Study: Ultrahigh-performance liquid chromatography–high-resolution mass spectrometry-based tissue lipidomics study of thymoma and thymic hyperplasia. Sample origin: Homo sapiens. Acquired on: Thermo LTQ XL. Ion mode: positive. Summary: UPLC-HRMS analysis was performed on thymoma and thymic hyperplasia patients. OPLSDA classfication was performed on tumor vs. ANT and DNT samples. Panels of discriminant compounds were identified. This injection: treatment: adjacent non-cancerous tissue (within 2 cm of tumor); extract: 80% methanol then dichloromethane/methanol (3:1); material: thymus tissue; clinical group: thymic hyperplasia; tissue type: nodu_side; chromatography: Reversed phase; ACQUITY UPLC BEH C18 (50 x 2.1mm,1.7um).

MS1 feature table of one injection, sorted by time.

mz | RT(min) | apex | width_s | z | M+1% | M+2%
735.618 | 8.13 | 4.9e4 | 13 | - | - | -
735.642 | 8.13 | 4.2e4 | 12 | - | - | -
734.413 | 8.13 | 4.0e4 | 15 | 3 | 73 | -
198.311 | 8.13 | 3.8e4 | 5 | - | - | -
734.462 | 8.13 | 3.6e4 | 13 | 1 | 73 | -
735.501 | 8.13 | 3.6e4 | 10 | - | - | -
734.695 | 8.13 | 3.1e4 | 15 | 2 | 55 | -
734.382 | 8.13 | 2.6e4 | 12 | 3 | 150 | -
734.813 | 8.13 | 2.1e4 | 10 | - | - | -
183.770 | 8.13 | 2.0e4 | 9 | - | - | -
734.897 | 8.13 | 1.5e4 | 12 | 2 | 72 | -
495.241 | 8.13 | 1.5e4 | 21 | - | - | -
734.876 | 8.13 | 1.2e4 | 9 | 2 | 89 | -
781.591 | 8.13 | 1.2e4 | 18 | - | - | -
163.128 | 8.13 | 1.2e4 | 8 | - | - | -
734.948 | 8.13 | 1.2e4 | 11 | 3 | 92 | -
1118.911 | 8.13 | 1.2e4 | 10 | - | - | -
752.573 | 8.13 | 1.1e4 | 8 | - | - | -
763.544 | 8.13 | 1.0e4 | 13 | - | - | -
793.231 | 8.13 | 9.8e3 | 10 | - | - | -
735.080 | 8.13 | 9.5e3 | 7 | - | - | -
735.418 | 8.14 | 2.4e4 | 6 | - | - | -
734.827 | 8.14 | 2.4e4 | 10 | 2 | 66 | -
818.521 | 8.14 | 1.4e4 | 13 | - | - | -
734.983 | 8.14 | 1.3e4 | 10 | 3 | 87 | -
840.578 | 8.14 | 1.3e4 | 8 | - | - | -
734.202 | 8.14 | 1.3e4 | 8 | 1 | 66 | -
735.806 | 8.14 | 1.1e4 | 8 | - | - | -
734.271 | 8.14 | 1.1e4 | 6 | - | - | -
734.238 | 8.14 | 1.1e4 | 5 | - | - | -
734.913 | 8.14 | 1.0e4 | 10 | 3 | 82 | -
733.566 | 8.14 | 1.0e4 | 14 | - | - | -
814.533 | 8.14 | 8.6e3 | 5 | - | - | -
735.224 | 8.14 | 7.7e3 | 6 | - | - | -
183.896 | 8.16 | 2.3e4 | 15 | - | - | -
731.634 | 8.16 | 2.1e4 | 6 | - | - | -
734.839 | 8.16 | 1.8e4 | 10 | 2 | 76 | -
734.287 | 8.16 | 1.7e4 | 9 | 2 | 103 | -
734.970 | 8.16 | 1.3e4 | 10 | 3 | 94 | -
735.172 | 8.16 | 1.0e4 | 7 | - | - | -
735.259 | 8.16 | 9.9e3 | 5 | - | - | -
183.645 | 8.17 | 5.2e4 | 14 | - | - | -
200.176 | 8.17 | 3.9e4 | 8 | - | - | -
735.486 | 8.17 | 3.0e4 | 14 | - | - | -
780.588 | 8.17 | 2.5e4 | 12 | - | - | -
734.861 | 8.17 | 2.2e4 | 9 | 2 | 54 | -
700.504 | 8.17 | 1.8e4 | 8 | - | - | -
850.536 | 8.17 | 1.7e4 | 9 | - | - | -
734.989 | 8.17 | 1.4e4 | 6 | 3 | 85 | -
198.227 | 8.17 | 1.3e4 | 19 | - | - | -
735.134 | 8.17 | 1.3e4 | 6 | - | - | -
734.160 | 8.17 | 1.3e4 | 9 | - | - | -
163.240 | 8.17 | 1.2e4 | 6 | - | - | -
734.131 | 8.17 | 1.2e4 | 7 | - | - | -
778.578 | 8.17 | 1.1e4 | 6 | - | - | -
737.177 | 8.17 | 9.5e3 | 13 | - | - | -
740.388 | 8.17 | 9.5e3 | 12 | - | - | -
756.588 | 8.17 | 9.1e3 | 15 | - | - | -
846.635 | 8.17 | 7.4e3 | 12 | - | - | -
734.429 | 8.19 | 4.2e4 | 10 | 2 | 47 | -
735.443 | 8.19 | 2.6e4 | 10 | - | - | -
700.562 | 8.19 | 1.6e4 | 12 | - | - | -
734.228 | 8.19 | 1.5e4 | 8 | - | - | -
734.252 | 8.19 | 1.2e4 | 10 | - | - | -
802.573 | 8.19 | 1.1e4 | 11 | - | - | -
728.826 | 8.19 | 1.0e4 | 12 | - | - | -
798.599 | 8.20 | 6.1e4 | 12 | 1 | 45 | -
735.516 | 8.20 | 4.9e4 | 12 | - | - | -
734.492 | 8.20 | 4.4e4 | 15 | 1 | 46 | -
906.594 | 8.20 | 2.7e4 | 11 | - | - | -
734.318 | 8.20 | 2.0e4 | 6 | - | - | -
759.069 | 8.20 | 1.8e4 | 12 | - | - | -
1117.908 | 8.20 | 1.7e4 | 10 | - | - | -
735.140 | 8.20 | 1.3e4 | 7 | - | - | -
735.688 | 8.20 | 1.2e4 | 13 | - | - | -
734.430 | 8.22 | 2.1e4 | 9 | - | - | -
734.298 | 8.22 | 2.1e4 | 11 | - | - | -
735.671 | 8.22 | 1.9e4 | 4 | - | - | -
731.643 | 8.22 | 1.8e4 | 10 | - | - | -
166.130 | 8.22 | 1.5e4 | 9 | - | - | -
186.977 | 8.22 | 1.2e4 | 12 | - | - | -
186.983 | 8.22 | 9.5e3 | 11 | - | - | -
760.656 | 8.23 | 9.3e4 | 19 | - | - | -
198.306 | 8.23 | 5.2e4 | 11 | - | - | -
760.744 | 8.23 | 3.9e4 | 15 | - | - | -
186.854 | 8.23 | 2.3e4 | 12 | - | - | -
760.867 | 8.23 | 1.8e4 | 17 | - | - | -
760.958 | 8.23 | 1.6e4 | 10 | 2 | 143 | -
618.373 | 8.23 | 1.3e4 | 7 | - | - | -
198.390 | 8.23 | 1.2e4 | 21 | - | - | -
767.051 | 8.23 | 1.1e4 | 10 | - | - | -
760.671 | 8.24 | 5.4e4 | 19 | - | - | -
760.417 | 8.24 | 3.3e4 | 11 | 3 | 120 | -
760.442 | 8.24 | 3.0e4 | 18 | 1 | 56 | -
760.800 | 8.24 | 2.1e4 | 21 | 1 | 54 | -
876.553 | 8.24 | 2.1e4 | 19 | - | - | -
966.193 | 8.24 | 2.0e4 | 24 | - | - | -
315.495 | 8.24 | 1.2e4 | 24 | - | - | -
214.090 | 8.24 | 1.1e4 | 43 | - | - | -
890.656 | 8.24 | 1.0e4 | 14 | - | - | -
